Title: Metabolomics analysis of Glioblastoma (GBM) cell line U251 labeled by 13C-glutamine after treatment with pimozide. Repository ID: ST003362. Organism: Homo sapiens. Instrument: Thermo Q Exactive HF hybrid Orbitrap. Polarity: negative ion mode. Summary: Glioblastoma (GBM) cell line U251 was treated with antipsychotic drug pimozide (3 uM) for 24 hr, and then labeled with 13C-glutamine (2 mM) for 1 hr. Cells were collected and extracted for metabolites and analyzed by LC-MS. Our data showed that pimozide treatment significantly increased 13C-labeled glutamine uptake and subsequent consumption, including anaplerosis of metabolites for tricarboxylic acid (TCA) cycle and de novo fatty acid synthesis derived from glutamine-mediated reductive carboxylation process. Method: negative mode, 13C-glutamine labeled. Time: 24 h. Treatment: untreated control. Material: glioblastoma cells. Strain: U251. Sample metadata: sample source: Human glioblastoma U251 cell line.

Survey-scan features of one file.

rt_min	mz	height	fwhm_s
1.36	324.762	3.9e5	3
1.36	276.833	2.7e5	3
1.36	127.870	2.3e5	3
1.36	342.733	1.9e5	2
1.36	283.945	1.9e5	2
1.36	288.769	1.8e5	2
1.36	236.866	1.7e5	3
1.36	282.777	3.2e5	3
1.36	274.839	2.8e5	2
1.36	238.931	2.5e5	3
1.36	274.886	2.4e5	2
1.36	170.902	2.4e5	4
1.36	226.816	2.3e5	3
1.36	156.916	1.9e5	4
1.36	294.049	1.9e5	2
1.36	326.759	6.9e5	3
1.36	209.834	3.2e5	3
1.36	388.759	2.2e5	2
1.36	288.858	1.8e5	2
1.36	442.676	1.8e5	1
1.36	289.969	1.7e5	2
1.36	219.050	1.6e5	3
1.36	280.826	1.9e5	2
1.36	258.005	1.7e5	1
1.36	444.673	1.6e5	2
1.37	218.874	3.2e5	3
1.37	234.869	3.0e5	3
1.37	227.983	1.9e5	3
1.37	286.861	1.8e5	2
1.37	296.890	1.7e5	2
1.37	189.989	1.7e5	2
1.37	286.819	1.6e5	2
1.37	173.045	1.8e5	2
1.37	168.858	1.7e5	3
1.37	154.919	5.2e5	5
1.37	360.970	3.3e5	12
1.37	220.871	3.0e5	3
1.37	228.903	2.4e5	3
1.37	589.003	2.0e5	1
1.37	578.011	3.1e5	4
1.38	230.900	1.7e5	2
1.38	508.924	1.6e5	1
1.38	264.100	2.0e5	2
1.38	113.003	1.7e5	2
1.38	335.050	7.9e5	2
1.38	177.034	7.8e5	1
1.38	465.981	5.0e5	2
1.38	170.833	4.9e5	2
1.38	247.093	4.0e5	1
1.38	200.014	3.0e5	2
1.38	198.017	7.7e5	2
1.38	503.959	4.8e5	5
1.38	475.124	2.5e5	2
1.38	169.834	2.1e5	1
1.38	583.906	1.8e5	1
1.39	263.097	1.5e6	2
1.39	233.077	1.1e6	1
1.39	210.992	7.5e5	2
1.39	261.072	6.1e5	1
1.39	172.831	3.3e5	2
1.39	258.056	2.8e5	3
1.39	562.904	2.5e5	2
1.39	243.062	2.0e5	1
1.39	222.100	1.7e5	1
1.39	481.976	1.6e6	5
1.39	237.061	1.5e6	3
1.39	191.020	1.4e6	4
1.39	135.030	1.4e6	4
1.39	149.046	9.6e5	2
1.39	147.030	8.3e5	3
1.39	527.448	7.5e5	3
1.39	108.996	3.6e5	2
1.39	168.836	2.9e5	2
1.39	515.963	2.7e5	4
1.39	129.019	2.6e5	4
1.39	145.014	2.4e5	5
1.39	165.040	2.3e5	4
1.39	669.910	2.3e5	4
1.39	207.014	2.2e5	4
1.39	603.904	2.1e5	4
1.39	671.015	2.1e5	1
1.39	509.959	1.8e5	2
1.39	659.041	1.6e5	3
1.39	418.112	1.6e5	2
1.39	168.981	5.1e5	2
1.39	538.437	3.9e5	3
1.39	176.936	3.8e5	6
1.39	138.971	3.5e5	4
1.39	287.052	2.9e5	4
1.39	233.025	2.5e5	2
1.39	241.002	1.9e5	1
1.39	579.433	1.7e5	4
1.39	202.072	1.6e5	1
1.39	136.991	3.5e5	2
1.39	770.092	3.3e5	2
1.39	291.084	2.8e5	2
1.39	660.024	2.4e5	2
1.39	252.054	2.2e5	2
1.39	531.921	1.7e5	3
1.39	605.914	1.6e5	3
1.40	88.988	1.2e6	3
1.40	516.457	1.1e6	3
1.40	338.988	9.0e5	16
1.40	647.929	7.1e5	4
1.40	344.075	4.5e5	4
1.40	539.964	4.3e5	3
1.40	780.946	1.8e5	2
1.40	402.994	1.3e6	3
1.40	625.945	1.3e6	4
1.40	487.978	8.4e5	2
1.40	792.459	6.1e5	3
1.40	485.971	5.5e5	2
1.40	586.929	5.0e5	6
1.40	520.929	4.2e5	4
1.40	603.963	4.1e5	3
1.40	426.021	3.5e5	3
1.40	526.923	3.0e5	2
1.40	516.960	3.0e5	1
1.40	279.450	2.2e5	3
1.40	149.987	2.1e5	2
1.40	264.951	1.7e5	2
1.40	566.050	1.6e5	2
1.40	593.503	1.6e5	2
1.40	803.449	5.7e5	3
1.40	536.459	3.6e5	3
1.40	196.976	2.7e5	4
1.40	509.417	2.3e5	2
1.40	781.969	2.2e5	2
1.40	524.443	1.8e5	3
1.40	168.991	6.0e5	3
1.40	781.466	5.2e5	2
1.40	521.981	3.2e5	3
1.40	212.023	2.6e5	3
1.40	98.956	2.3e5	6
1.40	588.450	2.2e5	3
1.40	565.046	7.3e5	3
1.40	511.005	5.7e5	3
1.40	484.964	5.1e5	2
1.40	792.961	2.4e5	2
1.40	391.050	2.2e5	2
1.40	498.506	1.7e5	1
1.40	130.999	1.6e5	2
1.41	166.975	1.4e6	3
1.41	535.956	1.2e6	3
1.41	275.017	9.3e5	21
1.41	546.947	9.3e5	4
1.41	386.033	8.7e5	2
1.41	430.097	6.4e5	2
1.41	447.063	5.9e5	2
1.41	253.049	4.4e5	2
1.41	554.931	3.5e5	4
1.41	579.023	3.3e5	3
1.41	544.941	2.9e5	4
1.41	406.070	2.1e5	1
1.41	617.937	1.8e5	3
1.41	451.121	3.2e5	2
1.41	547.450	2.7e5	3
1.41	595.951	2.3e5	4
1.41	595.959	2.9e5	3
1.41	595.885	2.8e5	4
1.41	626.951	1.8e5	3
1.41	346.073	1.7e5	3
1.42	133.014	1.1e6	3
1.42	578.931	7.0e5	4
1.42	532.948	6.1e5	3
1.42	557.940	5.1e5	4
1.42	576.960	3.5e5	3
1.42	179.056	3.4e5	4
1.42	814.443	2.9e5	3
1.42	544.440	2.1e5	3
1.42	299.037	2.1e5	2
1.42	204.033	1.9e5	1
1.42	410.221	1.8e5	2
1.42	117.019	1.6e5	8
1.42	825.432	1.6e5	2
1.42	229.012	1.6e5	3
1.42	607.910	1.4e6	7
1.42	539.462	1.4e6	4
1.42	134.047	1.0e6	7
1.42	587.925	9.7e5	5
1.42	598.940	4.7e5	4
1.42	357.103	3.4e5	2
1.42	102.020	2.4e5	2
1.42	547.948	2.1e5	1
1.42	545.942	2.0e5	3
1.42	258.075	1.8e5	2
1.42	240.037	1.8e5	3
1.42	362.083	1.7e5	1
1.42	457.113	1.6e5	1
1.42	558.439	1.6e5	3
1.42	550.452	5.6e5	4
1.42	532.446	5.0e5	5
1.42	601.903	4.0e5	6
1.42	543.435	3.2e5	3
1.42	565.927	2.8e5	5
1.42	280.049	2.0e5	2
1.43	478.124	2.4e5	1
1.43	143.046	2.3e5	2
1.43	609.909	4.7e5	6
1.43	623.885	2.4e5	6
